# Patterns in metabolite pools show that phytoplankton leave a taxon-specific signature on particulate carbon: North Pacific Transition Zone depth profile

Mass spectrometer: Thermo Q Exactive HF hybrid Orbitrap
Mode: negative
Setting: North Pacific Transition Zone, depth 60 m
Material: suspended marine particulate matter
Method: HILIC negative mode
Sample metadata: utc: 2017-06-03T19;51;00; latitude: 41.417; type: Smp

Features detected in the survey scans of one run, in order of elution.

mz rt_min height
162.893 20.57 8.9e4
125.899 20.58 4.6e5
255.923 20.60 1.2e5
135.982 20.60 9.7e4
132.867 20.60 8.8e4
130.040 20.61 2.9e5
189.078 20.61 1.9e5
60.974 20.61 1.7e5
72.992 20.63 1.6e5
61.027 20.66 3.3e5
85.028 20.66 1.0e5
310.898 20.66 9.5e4
61.036 20.67 3.6e5
60.957 20.67 2.6e5
227.536 20.67 2.1e5
117.018 20.69 1.9e5
104.985 20.69 1.4e5
123.055 20.72 2.9e5
61.009 20.72 2.1e5
189.078 20.72 1.6e5
149.046 20.72 1.6e5
177.078 20.75 1.6e5
160.051 20.75 1.1e5
146.035 20.75 9.6e4
150.950 20.76 9.3e4
61.017 20.79 3.9e5
111.019 20.79 1.4e5
137.035 20.81 1.4e5
114.019 20.82 1.7e5
119.024 20.84 1.4e5
104.985 20.85 9.0e4
61.010 20.87 1.8e5
112.985 20.87 1.5e5
206.952 20.91 1.6e5
60.974 20.93 1.8e5
135.982 20.93 8.0e4
61.009 20.95 1.9e5
61.027 20.96 3.4e5
129.091 20.96 1.5e5
117.040 20.96 1.2e5
113.035 20.96 9.8e4
310.898 20.99 1.3e5
226.054 21.01 1.2e5
61.027 21.02 3.2e5
227.532 21.04 2.2e5
60.975 21.05 1.6e5
110.043 21.05 9.0e4
61.008 21.07 1.8e5
61.027 21.08 2.8e5
116.906 21.11 1.1e5
312.398 21.13 1.1e5
66.009 21.17 2.9e5
107.933 21.17 1.4e5
103.988 21.17 1.4e5
311.399 21.17 1.3e5
171.138 21.19 1.0e5
61.002 21.20 3.9e5
147.067 21.20 1.9e5
61.027 21.22 3.3e5
161.046 21.22 1.7e5
164.046 21.22 1.7e5
187.062 21.22 1.5e5
140.046 21.22 1.4e5
152.046 21.22 1.4e5
116.024 21.22 9.2e4
173.083 21.22 8.7e4
162.067 21.23 1.7e5
96.008 21.23 1.4e5
113.035 21.23 1.3e5
310.898 21.23 1.2e5
100.985 21.26 2.3e5
100.039 21.28 1.1e5
94.956 21.29 1.6e5
60.947 21.32 3.6e5
202.073 21.34 1.5e5
177.078 21.34 1.4e5
129.091 21.34 1.3e5
116.024 21.34 7.6e4
61.017 21.35 4.3e5
65.997 21.37 3.1e5
113.035 21.37 2.1e5
61.009 21.37 1.9e5
226.054 21.37 1.2e5
160.979 21.40 2.0e5
100.039 21.40 1.4e5
147.067 21.43 2.1e5
184.007 21.45 1.1e5
138.019 21.45 1.0e5
118.903 21.46 1.7e5
85.028 21.46 1.0e5
61.002 21.48 4.2e5
105.045 21.48 4.0e5
140.965 21.48 2.3e5
149.046 21.48 2.0e5
198.078 21.48 1.6e5
283.265 21.48 1.3e5
64.000 21.48 1.3e5
160.051 21.48 1.1e5
310.898 21.49 1.2e5
112.039 21.49 8.9e4
76.987 21.51 2.1e5
90.009 21.51 1.4e5
61.027 21.52 3.5e5
61.004 21.57 2.2e5
312.398 21.58 1.2e5
131.035 21.61 4.0e5
191.975 21.63 2.7e5
255.924 21.63 1.3e5
61.008 21.64 1.9e5
311.399 21.64 1.1e5
311.897 21.66 1.3e5
112.998 21.69 9.1e4
61.027 21.70 3.2e5
249.977 21.72 1.5e5
104.985 21.73 1.4e5
96.056 21.76 1.3e5
143.070 21.76 8.5e4
172.976 21.78 1.2e5
227.534 21.79 2.3e5
113.035 21.79 1.6e5
61.004 21.79 1.3e5
60.957 21.81 3.4e5
160.051 21.81 2.0e5
72.008 21.81 1.4e5
146.071 21.81 1.2e5
216.089 21.81 9.9e4
133.059 21.81 8.8e4
100.039 21.82 1.4e5
173.083 21.82 1.1e5
129.055 21.84 1.3e5
103.988 21.85 1.1e5
94.956 21.85 1.1e5
283.265 21.87 1.1e5
61.011 21.88 1.4e5
117.040 21.88 1.3e5
255.924 21.88 8.9e4
61.027 21.90 4.0e5
184.007 21.90 1.1e5
60.974 21.93 1.8e5
107.933 21.95 1.2e5
